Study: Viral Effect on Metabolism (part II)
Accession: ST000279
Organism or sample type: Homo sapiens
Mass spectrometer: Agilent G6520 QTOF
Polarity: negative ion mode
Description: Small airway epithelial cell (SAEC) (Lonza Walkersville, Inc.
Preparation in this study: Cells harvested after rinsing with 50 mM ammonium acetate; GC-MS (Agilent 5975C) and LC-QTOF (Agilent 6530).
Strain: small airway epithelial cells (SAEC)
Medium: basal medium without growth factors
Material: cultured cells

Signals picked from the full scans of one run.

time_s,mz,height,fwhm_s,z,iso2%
254,253.111,1.6e3,6,-,-
254,494.968,1.0e3,31,-,-
255,211.066,3.1e3,84,-,-
255,337.243,2.8e3,34,-,-
255,152.040,2.5e3,19,-,-
255,255.027,1.1e3,8,-,-
255,395.214,1.0e3,14,-,-
256,274.052,3.0e3,14,-,-
256,220.064,2.2e3,69,-,-
256,248.046,1.8e3,11,-,-
256,311.148,1.8e3,10,-,-
256,334.136,1.1e3,9,-,-
257,352.858,1.0e3,10,-,-
257,706.994,1.0e3,92,-,-
258,269.134,1.8e3,5,-,-
258,237.090,1.8e3,106,-,-
258,307.008,1.0e3,19,-,-
259,330.142,3.5e3,48,-,-
259,70.067,1.8e3,61,-,-
259,253.114,1.8e3,4,-,-
259,326.126,1.6e3,36,-,-
259,235.045,1.5e3,19,-,-
259,157.067,1.3e3,11,-,-
260,394.192,2.0e3,31,-,-
260,369.115,1.2e3,28,-,-
261,262.073,2.2e3,39,-,-
261,357.149,2.1e3,15,-,-
261,355.151,2.1e3,25,-,-
261,200.173,1.6e3,19,-,-
261,276.053,1.3e3,13,-,-
261,397.157,1.3e3,9,-,-
262,295.125,3.5e3,37,-,-
262,346.129,3.0e3,39,-,-
262,377.084,2.2e3,36,-,-
262,388.126,1.7e3,16,-,-
262,275.054,1.7e3,34,-,-
262,420.137,1.5e3,19,-,-
262,362.107,1.4e3,57,-,-
262,88.041,1.1e3,108,-,-
263,202.053,2.5e3,88,-,-
263,291.101,2.4e3,54,-,-
263,427.319,1.9e3,16,1,-
263,262.070,1.4e3,8,-,-
263,183.009,1.2e3,11,-,-
264,272.108,2.1e3,51,-,-
264,413.120,2.0e3,21,-,-
264,195.049,1.2e3,11,-,-
265,267.160,1.6e3,18,-,-
265,358.152,1.5e3,26,-,-
265,222.035,1.4e3,35,-,-
265,233.001,1.3e3,11,-,-
265,257.139,1.1e3,10,-,-
266,290.037,2.7e3,23,1,-
266,344.159,2.5e3,56,-,-
266,172.037,1.8e3,32,-,-
266,263.047,1.5e3,23,-,-
266,263.102,1.0e3,25,-,-
267,330.079,1.8e3,57,-,-
267,269.131,1.5e3,5,-,-
267,410.180,1.4e3,14,-,-
267,327.157,1.2e3,29,-,-
268,253.020,3.1e3,94,-,-
268,185.154,2.7e3,23,-,-
268,250.023,2.2e3,24,-,-
268,174.042,1.9e3,23,-,-
268,410.187,1.6e3,17,-,-
269,337.240,2.4e3,10,-,-
269,345.090,2.3e3,86,-,-
269,150.042,2.2e3,47,-,-
269,248.046,2.1e3,10,-,-
269,373.173,1.9e3,22,-,-
269,379.084,1.0e3,38,-,-
270,458.187,1.8e3,19,-,-
270,237.015,1.1e3,17,-,-
271,315.253,2.0e3,67,-,-
271,359.119,1.4e3,14,-,-
271,325.183,1.3e3,19,-,-
271,277.054,1.2e3,16,-,-
272,250.026,1.8e3,12,-,-
272,312.019,1.1e3,33,-,-
273,325.026,2.0e3,11,-,-
273,212.066,1.8e3,18,-,-
273,283.033,1.3e3,12,-,-
273,221.079,1.1e3,8,-,-
273,319.123,1.0e3,11,-,-
274,388.132,1.7e3,40,-,-
274,354.854,1.1e3,78,-,-
274,174.956,1.1e3,18,-,-
274,205.160,1.1e3,52,-,-
274,230.124,1.1e3,12,-,-
274,268.154,1.0e3,22,-,-
275,205.053,2.2e3,123,-,-
275,230.994,1.5e3,7,-,-
275,271.028,1.1e3,30,-,-
275,297.032,1.1e3,7,-,-
275,273.102,1.1e3,11,-,-
275,272.099,1.0e3,9,-,-
276,221.014,2.5e3,48,-,-
276,307.011,1.1e3,17,-,-
277,125.021,1.4e3,18,-,-
277,276.049,1.3e3,26,-,-
278,216.105,1.2e3,20,-,-
278,255.029,1.2e3,13,-,-
279,248.046,1.7e3,8,-,-
279,132.996,1.3e3,67,-,-
279,311.159,1.3e3,8,-,-
279,355.104,1.3e3,4,-,-
280,253.072,3.1e3,9,-,-
280,225.080,2.9e3,135,-,-
280,341.109,2.9e3,58,-,-
280,280.984,2.2e3,23,-,-
280,183.013,1.1e3,25,-,-
280,340.132,1.0e3,10,-,-
281,344.139,2.2e3,6,-,-
281,129.091,1.7e3,21,-,-
281,303.135,1.2e3,11,-,-
282,316.093,1.3e3,4,-,-
282,212.070,1.3e3,28,-,-
283,376.143,2.1e3,32,-,-
283,294.119,1.5e3,38,-,-
283,372.111,1.4e3,45,-,-
284,181.060,1.7e3,42,-,-
284,125.016,1.2e3,8,-,-
284,222.031,1.1e3,14,-,-
284,433.292,1.1e3,11,-,-
285,287.102,1.6e3,24,-,-
285,359.116,1.2e3,18,-,-
285,237.018,1.1e3,7,-,-
286,307.007,1.2e3,7,-,-
286,1173.688,1.2e3,28,1,-
287,248.051,1.8e3,19,-,-
287,344.982,1.3e3,42,-,-
287,388.815,1.0e3,56,-,-
288,239.020,1.4e3,33,-,-
289,115.067,2.8e3,64,-,-
289,311.163,1.3e3,7,-,-
289,1149.689,1.1e3,33,1,-
289,366.120,1.1e3,11,-,-
289,165.022,1.0e3,33,-,-
290,280.987,2.7e3,11,-,-
290,377.085,2.2e3,14,-,-
290,316.108,1.5e3,12,-,-
290,237.015,1.0e3,16,-,-
291,261.056,2.8e3,42,-,-
291,149.043,2.2e3,41,-,-
291,318.111,1.9e3,7,-,-
291,530.967,1.0e3,29,-,-
292,1154.721,2.5e3,30,1,-
292,969.002,1.4e3,246,-,-
292,188.036,1.4e3,47,-,-
292,341.028,1.2e3,37,-,-
293,360.115,2.7e3,38,-,-
293,171.009,2.2e3,36,-,-
293,240.081,1.5e3,34,-,-
293,283.030,1.2e3,16,-,-
293,154.050,1.1e3,34,-,-
293,355.111,1.1e3,10,-,-
294,222.135,1.1e3,53,-,-
295,330.981,2.5e3,41,-,-
295,316.114,1.8e3,27,-,-
295,894.944,1.5e3,225,-,-
295,340.136,1.3e3,19,-,-
295,311.166,1.1e3,12,-,-
296,405.128,1.9e3,13,-,-
296,142.065,1.8e3,32,-,-
296,351.095,1.7e3,51,-,-
296,257.043,1.3e3,57,-,-
296,269.245,1.1e3,20,-,-
296,581.366,1.0e3,113,-,-
297,416.154,1.6e3,28,-,-
297,366.051,1.1e3,17,-,-
298,275.105,2.0e3,52,-,-
298,394.974,1.8e3,142,-,-
298,401.116,1.8e3,34,-,-
298,430.977,1.2e3,10,-,-
298,242.074,1.1e3,8,-,-
299,1167.701,2.3e3,30,1,61
299,293.101,1.6e3,8,-,-
299,311.160,1.2e3,11,-,-
300,263.043,2.4e3,46,-,-
300,623.318,1.8e3,28,-,-
300,234.046,1.5e3,11,-,-
300,407.169,1.3e3,10,-,-
300,340.132,1.2e3,8,-,-
300,159.095,1.2e3,11,-,-
301,380.975,2.1e3,26,-,-
301,694.955,1.6e3,231,-,-
301,390.148,1.4e3,38,-,-
301,430.167,1.2e3,30,-,-
301,261.124,1.1e3,24,-,-
302,307.111,1.3e3,33,-,-
302,326.125,1.1e3,17,-,-
303,280.985,2.9e3,16,-,-
303,271.085,2.6e3,43,-,-
303,182.046,1.3e3,19,-,-
304,429.163,3.5e3,29,-,-
305,622.307,1.7e3,30,-,-
305,870.620,1.7e3,17,1,-
306,243.171,3.5e3,41,-,-
306,115.063,2.9e3,23,-,-
306,601.324,1.9e3,32,-,-
306,275.105,1.7e3,122,-,-
306,248.047,1.6e3,18,-,-
306,868.605,1.3e3,17,1,-
306,242.077,1.2e3,13,-,-
307,202.056,1.7e3,13,-,-
307,374.126,1.5e3,19,-,-
307,192.070,1.4e3,35,-,-
307,864.571,1.0e3,19,-,-
307,315.253,1.0e3,52,-,-
308,844.602,2.7e3,19,1,-
308,598.307,2.1e3,37,-,-
308,866.589,1.3e3,16,1,-
308,307.012,1.3e3,13,-,-
309,265.049,1.7e3,14,-,-
309,845.606,1.4e3,20,-,-
309,311.165,1.3e3,30,-,-
309,530.965,1.1e3,158,-,-
309,263.102,1.1e3,10,-,-
310,274.054,3.4e3,164,-,-
310,407.172,1.2e3,25,-,-
311,229.155,3.0e3,65,-,-
311,248.050,2.0e3,15,-,-
311,798.559,1.2e3,22,1,-
311,351.094,1.2e3,29,-,-
312,844.946,1.9e3,232,-,-
312,125.009,1.1e3,26,-,-
312,862.553,1.1e3,18,1,-
314,843.592,3.2e3,17,-,-
314,834.525,2.9e3,20,1,-
314,594.962,2.1e3,223,-,-
314,430.974,1.9e3,191,-,-
314,327.013,1.5e3,25,-,-
314,341.030,1.3e3,36,-,-
315,325.022,2.7e3,55,-,-
315,494.968,1.8e3,233,-,-
315,344.981,1.4e3,136,-,-
316,174.058,1.7e3,33,-,-
317,226.073,1.0e3,13,-,-
318,115.067,2.3e3,8,-,-
318,774.558,1.8e3,19,-,-
318,325.185,1.1e3,18,-,-
319,293.096,3.3e3,34,-,-
319,339.033,2.6e3,51,-,-
319,644.958,1.6e3,228,-,-
319,347.007,1.2e3,43,-,-
319,318.146,1.1e3,35,-,-
319,557.306,1.0e3,43,-,-
319,277.152,1.0e3,15,-,-
319,261.127,1.0e3,8,-,-
320,255.026,1.4e3,24,-,-
321,571.287,2.3e3,54,-,-
321,380.975,2.0e3,224,-,-
321,262.072,1.4e3,19,-,-
321,423.094,1.2e3,50,-,-
321,775.561,1.2e3,15,-,-
323,772.544,1.7e3,19,-,-
323,237.088,1.1e3,34,-,-
323,419.242,1.1e3,22,-,-
324,225.076,3.5e3,30,-,-
324,265.147,1.8e3,48,-,-
324,444.972,1.7e3,188,-,-
325,480.969,1.4e3,163,-,-
325,165.020,1.3e3,34,-,-
326,261.124,1.1e3,7,-,-
326,265.032,1.0e3,18,-,-
326,701.510,1.0e3,21,-,-
327,280.986,2.9e3,23,-,-
327,826.500,1.8e3,24,1,28
327,205.055,1.3e3,21,-,-
327,770.531,1.1e3,26,-,-
329,280.984,3.0e3,91,-,-
330,809.513,2.7e3,26,-,-
331,824.486,1.4e3,21,-,-
332,262.074,1.0e3,18,-,-
333,115.074,2.5e3,13,-,-
333,806.490,1.1e3,27,-,-
334,744.516,2.1e3,25,-,-
334,115.042,1.8e3,11,-,-
334,119.135,1.4e3,11,-,-
335,279.081,2.8e3,45,-,-
335,112.985,1.1e3,127,-,-
336,433.289,1.1e3,9,-,-
337,745.521,1.2e3,23,-,-
338,205.052,1.6e3,11,-,-
338,263.048,1.2e3,9,-,-
341,763.522,2.3e3,21,-,-
341,791.545,1.2e3,11,-,-
342,780.479,2.5e3,23,-,-
342,115.076,2.5e3,87,-,-
342,798.469,1.9e3,23,-,-
343,301.070,1.3e3,45,-,-
344,137.026,1.4e3,39,-,-
344,780.027,1.1e3,284,-,-
345,756.478,2.0e3,25,1,-
345,781.479,1.7e3,28,-,-
345,372.108,1.7e3,71,-,-
345,287.102,1.1e3,10,-,-
345,130.089,1.0e3,42,-,-
347,230.987,3.2e3,240,-,-
347,174.059,2.0e3,91,-,-
347,119.135,1.3e3,16,-,-
347,183.008,1.1e3,51,-,-
350,755.462,1.2e3,34,-,-
350,289.071,1.1e3,16,-,-
351,242.178,1.3e3,9,-,-
352,366.052,1.8e3,37,-,-
352,347.012,1.1e3,24,-,-
352,210.916,1.1e3,46,-,-
352,305.024,1.0e3,13,-,-
354,156.952,1.0e3,44,-,-
355,754.462,1.7e3,25,-,-
357,730.465,1.8e3,28,1,-
358,132.936,1.2e3,78,-,-
358,271.015,1.0e3,8,-,-
359,352.040,1.6e3,41,-,-
359,194.939,1.6e3,41,-,-
362,337.235,2.2e3,303,-,-
362,985.000,1.9e3,8,-,-
362,261.057,1.7e3,31,-,-
362,311.169,1.6e3,121,-,-
362,882.998,1.2e3,48,-,-
362,867.003,1.2e3,141,-,-
362,279.231,1.1e3,3,-,-
362,297.151,1.1e3,20,-,-
362,866.005,1.0e3,25,-,-
362,1015.984,1.0e3,222,-,-
362,293.176,1.0e3,35,-,-
364,233.002,1.8e3,19,-,-
365,366.051,1.3e3,19,-,-
365,345.093,1.0e3,12,-,-
366,263.045,1.4e3,11,-,-
366,291.101,1.3e3,11,-,-
367,366.058,1.1e3,9,-,-
368,188.939,1.9e3,79,-,-
369,365.265,1.4e3,133,-,-
370,176.983,1.6e3,121,-,-
370,192.069,1.1e3,57,-,-
371,289.073,1.2e3,18,-,-
372,325.024,2.1e3,6,-,-
372,263.041,1.8e3,34,-,-
372,194.986,1.4e3,95,-,-
372,261.055,1.4e3,9,-,-
372,279.086,1.1e3,12,-,-
372,271.014,1.0e3,15,-,-
373,205.051,1.2e3,16,-,-
373,307.014,1.1e3,27,-,-
374,204.913,1.6e3,82,-,-
375,255.027,2.2e3,95,-,-
377,119.136,1.5e3,19,-,-
378,265.028,1.4e3,41,-,-
379,116.962,2.9e3,112,-,-
380,257.047,1.5e3,48,-,-
382,138.941,1.8e3,103,-,-
383,164.035,3.0e3,40,-,-
383,136.937,1.8e3,176,-,-
383,269.042,1.5e3,11,-,-
384,263.044,1.8e3,23,-,-
384,194.939,1.6e3,44,-,-
384,327.014,1.3e3,21,-,-
384,347.008,1.1e3,12,-,-
384,289.070,1.1e3,9,-,-
385,130.992,2.8e3,253,-,-
385,242.176,1.4e3,49,-,-
385,265.025,1.3e3,7,-,-
385,581.365,1.0e3,92,-,-
387,253.020,2.3e3,80,-,-
387,794.949,2.2e3,211,-,-
387,269.044,1.5e3,87,-,-
387,194.984,1.2e3,13,-,-
387,173.957,1.1e3,46,-,-
389,180.991,2.9e3,245,-,-
389,98.952,1.0e3,81,-,-
390,232.923,1.4e3,32,-,-
390,447.271,1.0e3,32,-,-
391,351.095,1.2e3,52,-,-
391,183.008,1.2e3,21,-,-
393,174.955,1.0e3,15,-,-
394,262.071,1.6e3,20,-,-
395,253.074,3.0e3,231,-,-
395,276.050,1.8e3,42,-,-
395,307.020,1.1e3,10,-,-
397,330.980,2.5e3,201,-,-
397,122.968,2.4e3,95,-,-
397,257.047,1.3e3,27,-,-
397,232.922,1.3e3,40,-,-
399,199.170,1.9e3,152,-,-
399,173.957,1.1e3,23,-,-
400,339.033,2.4e3,47,-,-
400,181.069,2.1e3,63,-,-
401,202.051,3.3e3,51,-,-
401,165.026,1.3e3,10,-,-
401,433.292,1.3e3,88,-,-
401,388.137,1.0e3,34,-,-
402,351.090,1.0e3,9,-,-
403,341.028,1.4e3,34,-,-
403,414.251,1.0e3,37,-,-
404,327.018,1.3e3,13,-,-
404,134.973,1.3e3,60,-,-
404,289.075,1.3e3,28,-,-
